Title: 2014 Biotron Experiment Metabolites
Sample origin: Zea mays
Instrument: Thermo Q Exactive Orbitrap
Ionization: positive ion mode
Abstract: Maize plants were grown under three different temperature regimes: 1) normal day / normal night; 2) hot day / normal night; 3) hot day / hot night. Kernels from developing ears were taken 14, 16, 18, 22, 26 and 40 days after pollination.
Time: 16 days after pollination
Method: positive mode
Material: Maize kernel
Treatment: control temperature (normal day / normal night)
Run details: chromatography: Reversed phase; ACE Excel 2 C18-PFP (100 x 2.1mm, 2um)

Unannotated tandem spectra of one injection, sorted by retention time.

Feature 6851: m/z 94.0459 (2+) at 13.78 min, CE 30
54.0349 (177), 59.5220 (108), 62.0246 (72), 68.5273 (88), 71.0299 (999), 71.5309 (106), 72.0289 (159), 80.0351 (386), 81.0342 (43), 82.5378 (190)

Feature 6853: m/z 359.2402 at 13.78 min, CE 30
50.9443 (20), 92.1061 (75), 130.8415 (21), 185.8605 (26), 218.0999 (20), 318.2410 (179), 359.2401 (999)

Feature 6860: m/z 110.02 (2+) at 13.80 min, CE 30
86.5062 (63), 87.0047 (999), 87.5065 (57), 96.0100 (281), 97.0101 (46), 98.5127 (131), 113.9643 (195), 131.9747 (212)

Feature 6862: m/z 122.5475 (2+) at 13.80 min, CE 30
56.9657 (315), 58.5055 (40), 67.5106 (103), 76.5160 (138), 79.0186 (516), 88.0239 (999), 88.5258 (46), 90.5264 (73), 97.0291 (116), 99.5315 (128)

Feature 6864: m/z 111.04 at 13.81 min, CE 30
87.0047 (999), 88.0047 (117), 96.0101 (271), 97.0099 (134)

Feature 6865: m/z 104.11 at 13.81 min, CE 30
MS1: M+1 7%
58.0660 (54), 60.0452 (15), 60.0816 (163), 64.0167 (83), 104.1074 (999)

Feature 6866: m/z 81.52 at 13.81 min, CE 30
54.0348 (999), 69.9212 (101)

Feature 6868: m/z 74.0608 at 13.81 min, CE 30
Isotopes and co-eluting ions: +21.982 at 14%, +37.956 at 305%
56.0505 (360), 57.0345 (116), 74.0608 (999)

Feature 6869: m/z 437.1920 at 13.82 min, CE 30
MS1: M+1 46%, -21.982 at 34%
54.8931 (41), 55.9809 (48), 69.0709 (58), 109.1014 (50), 127.1114 (56), 140.0687 (56), 155.0102 (59), 230.0900 (45), 233.8995 (45), 303.1209 (69), 338.2768 (66), 367.6937 (45), 437.1941 (999)

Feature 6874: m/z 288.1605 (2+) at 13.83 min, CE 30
52.0929 (69), 57.3914 (80), 57.4219 (87), 67.6404 (74), 75.7301 (79), 90.9774 (395), 94.9745 (81), 104.1074 (104), 104.7701 (75), 108.2861 (85), 138.5303 (104), 155.1766 (77), 157.5382 (999), 166.5430 (755), 169.0455 (103), 178.0523 (84), 191.7707 (83)

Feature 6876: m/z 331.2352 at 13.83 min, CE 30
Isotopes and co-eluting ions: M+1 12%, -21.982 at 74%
57.0708 (137), 95.0860 (140), 149.0606 (182), 248.0355 (146), 331.2362 (999)

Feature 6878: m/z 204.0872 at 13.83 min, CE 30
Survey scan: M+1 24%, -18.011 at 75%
126.0553 (398), 139.9827 (999), 142.8484 (203), 149.0238 (319)

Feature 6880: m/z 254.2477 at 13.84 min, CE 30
60.0566 (431), 69.0705 (999), 83.0861 (771), 85.1017 (447), 88.0235 (395), 88.0764 (510), 95.0861 (531), 97.1020 (873)

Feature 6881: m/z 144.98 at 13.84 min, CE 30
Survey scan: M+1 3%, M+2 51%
59.0613 (48), 62.9299 (205), 121.9665 (999), 144.9827 (105)

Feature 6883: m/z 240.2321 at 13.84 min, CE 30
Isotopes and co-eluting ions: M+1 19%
55.0551 (128), 57.0708 (457), 60.0453 (553), 69.0707 (999), 71.0861 (330), 81.0705 (54), 83.0862 (551), 85.1018 (132), 92.0993 (90), 97.1018 (426), 104.9788 (56), 111.1177 (584), 123.1174 (63), 125.1326 (221), 129.1455 (62), 168.0966 (54), 198.2228 (447), 240.2326 (128)

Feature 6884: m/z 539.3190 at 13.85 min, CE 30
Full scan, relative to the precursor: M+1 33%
90.1278 (10), 101.8559 (10), 162.8965 (13), 164.1351 (10), 202.1745 (11), 399.0300 (11), 411.2171 (11), 429.1602 (13), 539.3195 (999)

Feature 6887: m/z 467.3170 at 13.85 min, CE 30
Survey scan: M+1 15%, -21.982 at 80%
83.9612 (109), 88.9326 (146), 163.8890 (137), 249.0990 (124), 313.2728 (208), 467.3202 (999)

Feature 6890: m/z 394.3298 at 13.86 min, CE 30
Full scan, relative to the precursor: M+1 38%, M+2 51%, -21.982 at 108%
59.0614 (54), 149.0232 (59), 150.0271 (58), 394.3286 (999)

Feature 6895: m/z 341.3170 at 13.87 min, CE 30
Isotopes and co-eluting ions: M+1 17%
50.0057 (460), 57.0598 (463), 70.0169 (502), 81.0706 (549), 95.0864 (999), 96.8687 (449), 109.1020 (522), 307.3243 (548)

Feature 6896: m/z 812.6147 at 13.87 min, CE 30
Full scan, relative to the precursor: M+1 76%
86.0974 (84), 184.0739 (999), 185.0774 (55)

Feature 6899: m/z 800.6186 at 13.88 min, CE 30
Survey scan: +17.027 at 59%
86.0971 (123), 184.0740 (999)

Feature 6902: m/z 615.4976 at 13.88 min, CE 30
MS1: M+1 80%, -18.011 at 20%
50.0404 (294), 67.0552 (405), 81.0705 (328), 95.0861 (999), 109.1016 (455), 111.1170 (300), 145.1018 (319), 318.2373 (440), 319.2436 (329), 528.0141 (299)

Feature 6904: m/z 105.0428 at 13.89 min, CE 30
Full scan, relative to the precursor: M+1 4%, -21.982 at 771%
58.0661 (307), 60.0817 (959), 64.0167 (999)

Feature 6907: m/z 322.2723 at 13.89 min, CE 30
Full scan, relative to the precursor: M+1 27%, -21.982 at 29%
53.8899 (781), 56.1775 (862), 76.3175 (966), 81.8653 (819), 168.9031 (934), 228.0810 (999)

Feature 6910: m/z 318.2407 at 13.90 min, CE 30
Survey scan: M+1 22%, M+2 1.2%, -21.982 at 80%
75.0033 (5), 92.1056 (7), 254.2376 (6), 260.9949 (5), 318.2408 (999)

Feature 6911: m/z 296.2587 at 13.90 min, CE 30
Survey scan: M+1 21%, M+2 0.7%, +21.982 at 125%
57.0709 (945), 67.0553 (592), 69.0710 (630), 71.0865 (848), 81.0707 (999), 83.0865 (480), 93.0708 (317), 95.0863 (799), 97.1020 (245), 107.0862 (393), 109.1021 (479), 121.1019 (599), 123.0809 (205), 123.1175 (401), 135.1174 (517), 141.1276 (954), 149.1337 (198), 153.1283 (705), 183.1391 (354), 233.2276 (203), 261.2214 (238), 279.2333 (271)

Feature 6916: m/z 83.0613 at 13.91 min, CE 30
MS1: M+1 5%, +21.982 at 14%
83.0611 (999)

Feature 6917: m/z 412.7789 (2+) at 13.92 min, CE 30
86.0971 (418), 125.0003 (44), 163.0159 (73), 319.1956 (472), 320.1982 (59), 337.1690 (67), 337.2052 (999), 338.2067 (232), 360.2221 (60), 371.1642 (50), 447.2861 (153), 506.3607 (771), 507.3680 (259)

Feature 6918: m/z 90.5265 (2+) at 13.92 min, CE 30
58.9782 (549), 66.2659 (674), 70.6646 (585), 71.7043 (549), 72.0815 (999), 80.4096 (502), 179.4756 (627)

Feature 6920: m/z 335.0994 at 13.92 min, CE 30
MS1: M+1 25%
76.8929 (8), 78.8759 (8), 188.9757 (8), 225.1744 (9), 230.0459 (55), 335.1005 (999)

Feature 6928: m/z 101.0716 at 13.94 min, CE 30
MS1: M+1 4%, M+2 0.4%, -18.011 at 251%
59.0614 (373), 60.0453 (999)

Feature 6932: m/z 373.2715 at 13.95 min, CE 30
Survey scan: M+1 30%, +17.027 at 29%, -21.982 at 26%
62.0257 (65), 181.8424 (80), 243.0063 (72), 255.2326 (158), 260.0813 (67), 362.0744 (71), 373.2720 (999)

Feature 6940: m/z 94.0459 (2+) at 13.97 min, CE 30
54.0349 (217), 59.5220 (137), 68.5271 (111), 71.0299 (999), 71.5308 (95), 72.0289 (58), 80.0352 (743), 80.5357 (57), 81.0336 (47), 82.5380 (245), 91.5434 (52)

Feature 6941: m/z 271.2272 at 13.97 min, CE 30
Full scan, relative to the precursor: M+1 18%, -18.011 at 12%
51.0469 (140), 51.0494 (138), 57.0709 (647), 67.0553 (342), 69.0707 (970), 71.0501 (278), 71.0867 (730), 81.0707 (620), 83.0865 (757), 85.0658 (269), 95.0866 (374), 97.1020 (346), 99.0811 (999), 109.1016 (712), 121.1017 (173), 123.1172 (203), 135.1175 (155), 159.0212 (183), 207.2107 (187), 217.1944 (251)

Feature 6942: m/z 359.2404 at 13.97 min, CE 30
66.0493 (20), 92.1063 (23), 186.0168 (21), 268.0822 (26), 318.2413 (256), 354.9989 (24), 359.2419 (999)

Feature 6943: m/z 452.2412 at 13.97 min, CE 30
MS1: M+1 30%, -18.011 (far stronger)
77.0425 (999), 91.0582 (466), 93.0375 (446), 310.1462 (234), 389.2519 (242), 452.2424 (267)

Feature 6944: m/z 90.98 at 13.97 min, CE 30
52.0558 (742), 62.9826 (999), 72.0812 (889)

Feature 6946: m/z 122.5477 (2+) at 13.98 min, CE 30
56.9659 (326), 67.5107 (118), 70.0134 (54), 76.5161 (146), 79.0188 (519), 88.0241 (999), 88.5260 (44), 90.5266 (79), 97.0293 (148), 99.5318 (137)

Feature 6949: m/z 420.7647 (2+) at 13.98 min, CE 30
72.9910 (138), 86.0973 (871), 90.9775 (192), 92.1076 (254), 93.0371 (246), 125.0010 (173), 146.9821 (511), 163.0168 (136), 185.2056 (135), 193.4802 (125), 233.6732 (135), 321.1441 (999), 333.1523 (198), 335.1673 (928), 336.1720 (179), 339.1563 (141), 506.3605 (985), 644.6481 (140)

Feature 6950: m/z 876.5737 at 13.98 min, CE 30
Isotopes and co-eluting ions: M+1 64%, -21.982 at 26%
71.0743 (58), 86.0973 (377), 146.9821 (999), 289.0816 (61), 312.7866 (70), 603.5303 (347), 625.5097 (323), 664.9722 (71), 749.5013 (69)

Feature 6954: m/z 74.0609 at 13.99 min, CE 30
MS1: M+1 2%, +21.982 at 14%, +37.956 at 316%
56.0505 (480), 57.0344 (148), 74.0608 (999)

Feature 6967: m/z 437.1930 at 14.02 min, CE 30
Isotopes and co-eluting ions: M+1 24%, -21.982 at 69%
79.0391 (97), 95.0344 (64), 134.9992 (58), 140.0694 (58), 176.8704 (54), 437.1956 (999)

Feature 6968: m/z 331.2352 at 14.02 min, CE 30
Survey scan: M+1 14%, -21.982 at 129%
57.0709 (318), 236.2676 (292), 273.9882 (237), 331.2372 (999)

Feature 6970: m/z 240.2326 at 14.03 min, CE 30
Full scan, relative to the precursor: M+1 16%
55.0553 (98), 57.0709 (352), 58.0661 (133), 60.0454 (717), 69.0709 (999), 71.0867 (397), 83.0865 (527), 85.1020 (127), 86.0606 (113), 95.0863 (112), 97.1018 (663), 109.1019 (93), 111.1178 (831), 121.1026 (77), 125.1326 (313), 162.8760 (76), 198.2228 (670), 240.2330 (154)

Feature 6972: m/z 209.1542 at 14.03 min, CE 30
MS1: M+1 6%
84.9606 (627), 92.1060 (27), 102.9710 (179), 120.9818 (91), 125.9866 (89), 143.9973 (184), 209.1540 (999)

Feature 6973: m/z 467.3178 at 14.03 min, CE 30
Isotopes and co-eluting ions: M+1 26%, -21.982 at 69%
155.0120 (133), 165.0625 (157), 177.0692 (147), 191.1027 (139), 337.2181 (169), 467.3176 (999)

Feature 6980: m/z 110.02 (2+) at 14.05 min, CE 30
86.5062 (41), 87.0049 (999), 87.5068 (42), 96.0102 (270), 97.0105 (40), 98.5128 (120), 113.9644 (176), 131.9747 (211)

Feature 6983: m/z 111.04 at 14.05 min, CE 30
70.0660 (46), 72.9379 (50), 87.0049 (999), 88.0049 (62), 96.0102 (273), 97.0102 (148)

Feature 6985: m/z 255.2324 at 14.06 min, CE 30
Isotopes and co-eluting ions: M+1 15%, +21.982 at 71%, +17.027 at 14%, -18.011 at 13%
57.0707 (810), 69.0707 (859), 71.0863 (812), 83.0864 (964), 85.1018 (505), 88.0765 (698), 95.0862 (712), 97.1021 (999), 109.1018 (684), 135.1166 (597), 214.2163 (433), 223.0408 (430)

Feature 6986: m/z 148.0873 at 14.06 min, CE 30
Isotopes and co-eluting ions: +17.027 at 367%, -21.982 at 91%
64.9281 (222), 84.0453 (159), 102.0552 (45), 123.9648 (999), 124.0153 (66), 124.9678 (76), 148.0867 (464)

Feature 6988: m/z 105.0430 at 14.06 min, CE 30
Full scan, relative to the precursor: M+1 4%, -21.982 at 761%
58.0660 (189), 60.0817 (279), 64.0168 (999)

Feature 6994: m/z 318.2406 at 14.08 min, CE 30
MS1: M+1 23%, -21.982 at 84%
108.0154 (7), 318.2402 (999)

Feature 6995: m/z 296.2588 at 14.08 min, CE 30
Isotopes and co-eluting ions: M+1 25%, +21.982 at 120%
55.0552 (241), 57.0708 (489), 67.0551 (477), 69.0709 (600), 71.0864 (337), 79.0550 (221), 81.0705 (892), 83.0862 (617), 93.0706 (355), 95.0862 (967), 97.1018 (331), 107.0863 (442), 109.1018 (584), 121.1016 (999), 123.1172 (270), 135.1173 (747), 137.1333 (188), 149.1328 (321), 167.1429 (181), 233.2269 (473), 243.2110 (220), 279.2324 (176)

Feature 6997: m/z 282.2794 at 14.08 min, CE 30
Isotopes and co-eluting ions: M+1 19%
57.0708 (999), 59.0125 (445), 69.0708 (872), 71.0859 (526), 81.0708 (591), 83.0865 (533), 93.0166 (424), 97.0697 (404), 97.1017 (549), 139.1656 (405), 236.2012 (612), 264.1960 (641)

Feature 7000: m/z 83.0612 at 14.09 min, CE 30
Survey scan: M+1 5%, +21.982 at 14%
64.8501 (855), 83.0614 (999)

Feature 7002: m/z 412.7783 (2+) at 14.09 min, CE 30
81.0706 (48), 86.0973 (415), 124.9997 (46), 163.0160 (129), 238.5749 (42), 257.7724 (44), 319.1942 (427), 320.1983 (55), 337.2063 (999), 338.2072 (168), 360.2194 (149), 447.2887 (63), 462.1922 (45), 506.3601 (682), 507.3660 (201), 571.8318 (44), 629.4896 (46)

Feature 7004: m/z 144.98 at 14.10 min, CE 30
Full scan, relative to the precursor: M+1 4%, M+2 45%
62.9300 (163), 121.9667 (999), 144.9827 (101)

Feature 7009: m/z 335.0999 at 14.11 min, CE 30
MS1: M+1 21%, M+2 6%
74.0430 (15), 121.9578 (14), 183.0404 (15), 211.2014 (17), 230.0471 (33), 263.7840 (15), 327.7194 (22), 335.1011 (999)

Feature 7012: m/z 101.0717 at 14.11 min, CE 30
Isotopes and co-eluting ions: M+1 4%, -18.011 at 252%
59.0614 (353), 60.0453 (999)

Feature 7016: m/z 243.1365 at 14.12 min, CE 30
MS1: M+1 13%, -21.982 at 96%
53.9627 (841), 127.9690 (998), 186.9241 (999), 195.1738 (854)
